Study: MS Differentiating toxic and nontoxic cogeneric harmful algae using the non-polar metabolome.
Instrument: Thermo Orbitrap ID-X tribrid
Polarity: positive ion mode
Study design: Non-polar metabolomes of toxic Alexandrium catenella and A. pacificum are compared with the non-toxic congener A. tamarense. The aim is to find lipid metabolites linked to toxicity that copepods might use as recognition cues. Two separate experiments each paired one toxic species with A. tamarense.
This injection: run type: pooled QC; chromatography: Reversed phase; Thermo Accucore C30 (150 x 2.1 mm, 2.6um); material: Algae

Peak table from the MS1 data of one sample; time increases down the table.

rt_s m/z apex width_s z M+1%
277 754.619 3.2e6 5 1 48
277 780.635 1.0e6 5 1 49
278 661.480 1.5e6 7 1 50
278 684.556 1.1e6 5 1 49
279 756.556 3.1e6 4 1 50
279 492.405 7.8e5 7 - -
279 784.588 7.5e5 4 1 60
279 436.342 1.2e6 13 1 32
279 806.614 1.1e6 4 1 52
280 632.525 3.6e6 5 1 48
280 478.389 1.2e6 12 1 29
280 797.589 7.0e5 5 1 42
280 760.588 4.5e6 4 1 57
280 737.512 4.0e6 5 1 61
280 637.480 8.4e5 5 1 39
280 958.734 8.2e5 7 1 61
281 1004.755 6.4e5 4 1 59
281 550.629 3.9e6 4 1 38
281 450.467 1.0e6 4 1 39
282 649.588 1.2e6 4 1 48
282 691.635 1.0e6 4 1 38
282 707.703 8.7e5 7 1 52
282 1028.755 8.3e5 7 1 79
282 934.677 6.0e5 4 - -
282 705.651 5.8e5 5 1 56
282 986.708 5.8e5 7 1 76
282 1042.771 5.5e5 7 1 73
282 626.512 4.3e6 5 1 43
282 958.677 7.9e5 7 1 70
282 1036.710 5.7e5 5 1 57
283 1138.956 1.0e6 3 1 68
283 535.433 3.8e6 3 1 32
283 1047.877 2.9e6 3 1 66
283 949.605 2.2e6 4 1 62
283 530.478 1.0e6 4 1 38
284 1056.660 1.4e6 5 1 27
284 749.677 1.1e6 6 1 55
285 775.693 1.6e6 6 1 71
285 987.904 8.3e5 3 1 68
285 475.460 1.7e6 5 1 28
285 780.575 1.5e6 6 1 53
285 843.755 1.4e6 5 1 46
286 1123.909 6.7e5 3 1 80
286 993.053 1.0e6 4 1 75
286 949.569 9.3e5 7 1 54
287 498.536 3.8e6 5 1 35
287 880.666 3.2e6 6 1 65
287 772.594 2.2e6 4 1 48
287 936.270 1.4e6 6 1 76
287 526.567 1.4e6 5 1 30
287 665.514 1.1e6 4 1 40
287 1041.954 9.9e5 3 1 52
287 497.515 9.5e5 5 1 37
287 1063.936 8.5e5 4 1 64
287 693.507 5.9e5 4 1 56
287 710.572 4.5e6 4 1 48
287 806.591 3.3e6 6 1 45
287 589.483 1.4e6 4 1 49
287 634.541 1.3e6 4 1 46
287 688.551 1.2e6 5 1 54
287 1199.940 1.2e6 4 1 86
287 1117.985 1.2e6 4 1 82
287 1275.972 1.1e6 3 1 91
287 571.472 7.5e5 4 1 49
287 777.549 6.8e5 4 1 59
287 703.470 6.1e5 3 1 40
288 1203.030 1.0e6 2 1 80
289 566.598 1.5e6 3 1 39
289 786.601 7.2e5 5 1 63
289 1583.145 6.1e5 3 1 96
290 1344.987 1.2e6 3 1 107
290 1268.956 1.0e6 4 1 75
290 580.614 8.2e5 4 - -
290 660.557 7.7e5 7 1 50
290 1102.850 6.0e5 4 1 48
290 479.494 4.8e6 5 1 29
290 1141.940 1.9e6 4 1 82
290 1273.912 9.6e5 4 1 72
290 1225.956 7.1e5 4 1 79
290 791.549 5.8e5 7 - -
291 685.436 4.7e6 6 1 48
291 707.492 3.2e6 5 - -
291 637.480 2.8e6 6 1 48
291 747.662 2.6e6 4 1 55
291 1294.971 1.6e6 4 1 107
291 1398.989 1.3e6 5 1 96
291 792.606 1.2e6 4 - -
291 721.507 9.9e5 6 1 44
291 615.498 9.4e5 4 1 39
291 1301.934 7.2e5 4 - -
291 723.531 7.2e5 6 1 28
291 173.448 7.0e5 5 - -
291 706.496 5.8e5 4 - -
291 1251.971 5.8e5 5 1 67
291 1369.938 5.8e5 4 - -
292 1347.882 1.3e6 4 1 93
292 1299.927 1.7e6 4 1 102
292 722.527 1.0e6 6 - -
292 1400.996 5.8e5 5 - -
293 808.630 2.5e6 4 1 57
293 1417.018 1.3e6 5 - -
293 758.572 3.6e6 5 1 56
293 813.585 5.7e5 4 1 63
295 732.557 1.3e6 6 1 57
295 763.527 7.9e5 5 - -
296 960.692 7.2e5 7 1 55
296 1044.786 6.6e5 8 1 64
296 588.499 2.6e6 5 1 38
296 560.467 1.2e6 6 - -
296 964.666 1.1e6 17 - -
296 565.423 8.6e5 5 1 26
296 1030.771 7.5e5 7 1 71
297 287.201 9.5e5 6 1 21
297 1054.771 9.5e5 5 1 85
297 644.525 7.6e5 6 1 43
297 870.682 4.0e6 5 1 56
297 984.692 7.8e5 5 1 77
297 1068.786 6.5e5 6 1 90
298 1012.724 7.7e5 4 1 66
298 778.559 6.0e5 5 1 43
298 969.622 6.0e5 12 1 68
298 582.509 4.3e6 4 1 36
298 587.465 2.4e6 4 1 40
298 992.697 8.0e5 13 1 66
298 965.670 7.8e5 15 - -
298 1151.940 6.2e5 4 1 81
300 804.575 3.1e6 5 1 46
300 479.493 2.6e6 6 1 28
300 661.480 2.4e6 6 1 46
300 566.598 1.7e6 4 1 45
300 436.342 1.5e6 20 1 29
300 478.389 1.3e6 19 - -
300 580.614 1.2e6 5 1 31
300 747.661 8.0e5 5 1 55
301 770.651 3.1e6 4 1 49
301 806.591 2.6e6 5 1 50
301 710.572 1.6e6 6 1 48
301 687.496 2.3e6 5 1 50
301 684.556 1.3e6 8 1 50
303 492.405 6.9e5 19 - -
304 982.258 7.8e5 5 1 93
305 660.556 1.9e6 4 1 51
305 692.619 1.3e6 5 1 47
305 630.546 1.2e6 7 1 50
305 1251.971 1.0e6 4 1 76
305 706.635 9.0e5 5 1 49
305 615.498 8.4e5 5 - -
305 650.572 6.5e5 5 1 41
308 1174.357 3.9e6 4 1 101
308 1173.337 1.8e6 4 1 93
308 1006.770 1.0e6 5 1 70
308 964.723 7.3e5 5 1 61
308 686.572 5.5e5 6 1 48
308 663.496 1.3e6 6 1 47
308 936.692 8.2e5 5 1 64
308 1020.786 7.1e5 5 1 71
309 620.682 7.1e5 6 1 55
310 735.661 1.1e6 6 1 56
311 703.602 1.4e6 4 1 44
311 616.497 1.2e6 5 1 43
311 606.546 1.2e6 7 1 43
311 717.618 1.1e6 3 1 35
311 661.555 8.5e5 5 1 49
311 693.578 6.5e5 5 1 46
311 784.588 2.6e6 4 1 53
311 812.619 7.2e5 4 1 47
312 761.677 1.8e6 6 1 53
312 789.543 5.9e5 4 1 56
312 994.713 5.7e5 10 1 74
312 1070.802 1.2e6 5 1 65
313 1056.786 1.6e6 4 1 69
313 741.575 1.2e6 4 1 41
313 1014.739 1.3e6 4 1 79
313 629.523 5.9e5 4 1 42
314 678.615 1.1e6 7 1 43
314 986.708 2.0e6 6 1 75
314 624.640 1.8e6 5 1 39
314 638.656 1.6e6 5 1 49
314 655.539 1.3e6 6 1 41
314 1069.672 1.0e6 4 1 27
314 582.593 9.6e5 4 1 37
314 1068.669 7.8e5 5 - -
314 566.514 6.3e5 5 1 49
315 537.535 3.5e6 4 1 38
315 928.664 1.6e6 4 1 55
315 607.541 7.6e5 6 - -
315 521.457 5.6e5 5 1 40
315 681.468 5.5e5 6 1 53
316 636.556 2.9e6 5 1 38
316 629.454 9.8e5 4 1 45
316 538.483 8.4e5 4 1 26
316 257.190 8.2e5 6 1 27
316 567.438 7.1e5 7 - -
316 239.179 6.2e5 4 - -
316 562.483 3.2e6 6 1 36
316 1010.708 1.2e6 4 1 78
316 794.591 1.1e6 4 1 37
316 966.682 9.5e5 20 1 62
316 977.600 9.0e5 5 1 63
317 591.498 4.8e6 4 1 40
317 573.488 3.5e6 4 1 45
317 633.557 3.4e6 6 1 45
317 799.605 1.2e6 5 - -
317 864.635 8.5e5 6 1 58
317 335.258 8.2e5 5 1 32
317 1199.016 6.3e5 3 1 70
317 1815.212 5.9e5 4 1 130
317 522.597 5.8e5 4 - -
317 1056.807 5.7e5 4 1 37
317 792.575 2.7e6 4 1 51
317 1500.029 1.2e6 4 1 103
317 624.556 1.0e6 4 1 47
317 578.514 7.8e5 10 - -
317 720.662 6.1e5 8 1 47
317 681.554 5.8e5 6 1 31
318 1482.018 6.1e5 4 1 104
318 912.539 3.8e6 6 1 36
318 659.572 1.9e6 6 1 46
318 1545.087 9.1e5 4 1 80
318 894.528 8.6e5 5 1 36
318 983.630 5.7e5 5 1 40
319 1522.011 2.3e6 4 1 109
319 999.643 8.1e5 4 1 38
319 532.439 7.6e5 5 1 27
319 1229.987 6.1e5 4 1 88
319 560.471 5.8e5 5 - -
319 931.519 4.0e6 4 1 75
319 1088.834 1.8e6 4 1 60
319 1818.067 1.5e6 4 1 127
319 639.496 1.4e6 5 1 37
319 954.595 1.3e6 4 1 64
320 1010.658 4.4e6 5 1 78
321 1572.026 5.6e5 3 1 123
322 788.619 5.9e5 4 1 63
322 564.535 9.2e5 5 1 39
322 646.577 7.6e5 4 1 42
323 289.216 4.5e6 6 1 19
323 590.514 3.5e6 6 1 38
323 632.561 2.0e6 4 1 45
323 719.594 1.2e6 5 1 41
323 613.624 9.3e5 4 1 63
323 685.551 7.3e5 3 - -
323 731.484 6.8e5 7 1 61
323 714.521 6.2e5 4 1 59
324 1299.047 2.3e6 4 1 102
324 924.693 1.1e6 5 1 76
324 950.687 7.8e5 9 - -
324 735.661 7.5e5 5 1 65
324 173.449 5.9e5 7 - -
324 1010.289 5.6e5 14 - -
324 623.503 4.8e6 4 1 39
324 1566.039 1.3e6 4 1 132
324 679.470 1.3e6 7 1 46
324 385.274 9.3e5 6 1 32
324 311.237 8.6e5 6 1 25
324 992.697 8.2e5 9 - -
324 735.734 7.0e5 2 1 41
324 702.547 6.4e5 6 1 45
324 908.740 6.2e5 4 - -
324 742.635 5.9e5 5 - -
325 907.522 3.1e6 5 - -
325 632.525 1.9e6 6 1 35
325 1026.653 1.1e6 5 1 81
325 947.514 8.0e5 6 1 76
325 1589.023 6.3e5 3 1 46
325 860.661 6.3e5 6 1 81
325 924.525 4.6e6 4 - -
325 928.533 2.6e6 5 1 31
325 1012.637 1.4e6 6 1 86
327 1325.063 1.4e6 3 1 69
327 173.448 6.7e5 4 - -
327 693.614 1.1e6 4 1 46
327 800.625 7.1e5 6 - -
327 1592.055 6.1e5 3 1 126
328 667.530 4.0e6 4 1 45
328 1330.018 3.3e6 4 1 98
328 339.289 2.7e6 4 1 20
328 923.553 1.8e6 4 1 71
328 649.519 1.6e6 4 1 55
328 779.565 1.5e6 4 1 45
328 782.593 1.2e6 5 1 73
328 968.697 9.4e5 7 1 64
328 868.535 8.3e5 4 1 81
328 936.692 7.9e5 4 1 60
328 800.604 6.8e5 7 1 54
328 846.624 5.8e5 6 1 68
328 951.690 5.6e5 4 - -
328 452.483 2.1e6 5 1 34
328 948.671 1.0e6 11 1 64
328 719.630 9.4e5 6 1 62
328 1010.658 7.5e5 4 1 93
328 993.701 6.5e5 9 - -
328 866.651 6.3e5 9 - -
328 1351.078 6.2e5 3 1 127
329 1356.034 2.3e6 5 1 99
329 711.567 7.8e5 6 - -
329 1012.724 2.1e6 5 1 66
329 886.677 1.6e6 6 1 72
329 705.486 9.2e5 6 1 54
329 918.682 8.0e5 6 1 64
329 970.771 6.6e5 6 1 90
330 1096.817 1.0e6 6 - -
330 479.392 6.0e5 9 - -
330 757.499 5.9e5 5 1 44
330 914.708 7.3e5 5 1 60
331 593.457 4.4e6 4 1 36
331 838.635 3.2e6 4 1 74
331 815.559 2.8e6 5 1 60
331 638.514 1.2e6 4 1 53
331 956.755 1.0e6 6 1 77
331 1040.755 9.4e5 5 1 70
331 1082.802 1.6e6 6 1 75
331 478.389 1.4e6 12 - -
331 910.677 1.0e6 5 1 58
331 980.755 9.4e5 4 1 80
331 615.438 8.8e5 6 1 50
331 1097.821 8.5e5 5 1 46
331 792.575 8.0e5 5 1 76
332 492.405 7.0e5 10 1 42
332 994.771 5.9e5 4 1 67
333 938.708 6.5e5 5 1 59
334 616.530 7.0e5 11 1 48
334 818.591 4.7e6 6 1 46
335 436.342 1.4e6 9 1 32
335 536.613 1.3e6 5 1 37
335 733.609 1.3e6 5 1 43
335 922.291 6.4e5 5 1 65
335 416.373 5.8e5 12 1 25
336 1103.940 4.6e6 3 1 66
336 413.266 6.8e5 7 - -
337 563.465 4.8e6 4 1 33
337 558.509 1.9e6 4 1 35
337 569.617 1.3e6 2 - -
337 523.472 6.2e5 5 1 46
339 1129.956 3.0e6 4 1 67
339 1497.171 6.5e5 3 1 102
340 583.633 1.4e6 4 - -
340 1069.982 7.4e5 5 1 56
340 1048.000 6.1e5 5 - -
341 549.488 2.2e6 4 1 32
341 1151.016 7.4e5 4 1 73
341 526.567 1.4e6 8 - -
341 1056.276 9.2e5 5 1 84
341 1042.792 6.3e5 6 1 88
342 832.607 1.4e6 4 1 43
342 994.713 8.8e5 8 - -
342 963.014 8.2e5 6 1 27
342 503.491 7.1e5 7 1 31
342 871.787 6.4e5 8 1 55
342 920.698 6.0e5 10 1 73
342 693.614 5.6e5 5 1 55
343 634.541 3.7e6 6 1 41
343 507.525 2.3e6 4 1 33
343 715.527 1.8e6 4 1 46
343 639.496 1.2e6 4 1 38
343 594.630 9.6e5 4 1 34
343 738.603 8.7e5 5 1 44
343 962.011 8.4e5 6 - -
343 1205.987 6.2e5 3 1 72
343 1248.376 3.5e6 4 1 108
343 608.645 7.3e5 4 - -
343 1226.301 7.0e5 3 1 77
344 988.724 2.5e6 4 1 70
344 1058.802 2.3e6 4 1 74
344 755.591 1.6e6 4 1 52
344 1072.817 1.6e6 4 1 68
344 1016.755 1.3e6 4 1 68
344 1247.356 1.2e6 4 1 93
344 778.667 1.1e6 4 1 47
344 995.716 6.6e5 7 - -
344 928.724 5.7e5 6 1 66
344 849.517 2.7e6 5 1 60
344 733.609 2.6e6 6 1 50
344 665.512 2.4e6 4 1 47
344 688.588 8.6e5 4 1 39
344 1420.049 8.5e5 4 1 109
344 820.714 8.4e5 4 1 48
344 936.622 7.8e5 4 1 74
345 924.729 1.5e6 6 1 74
345 912.693 6.5e5 6 1 54
346 938.541 4.0e6 4 - -
346 1878.088 9.8e5 4 1 137
346 970.713 5.8e5 6 1 51
346 1040.669 4.0e6 6 1 85
346 766.577 2.7e6 7 1 59
346 961.530 2.1e6 6 1 70
347 686.572 2.0e6 5 1 49
347 794.608 6.6e5 6 1 59
348 1038.739 4.0e6 4 1 68
348 1108.817 4.2e6 5 1 83
348 1122.833 3.0e6 5 1 75
348 1066.770 2.5e6 5 1 85
348 1043.695 8.9e5 4 1 74
349 566.551 1.1e6 5 1 38
349 812.619 5.5e5 5 1 63
350 649.517 2.3e6 5 1 40
350 672.593 2.2e6 5 1 53
351 762.216 9.5e5 4 1 38
351 568.530 1.9e6 5 1 35
351 610.577 1.0e6 4 1 34
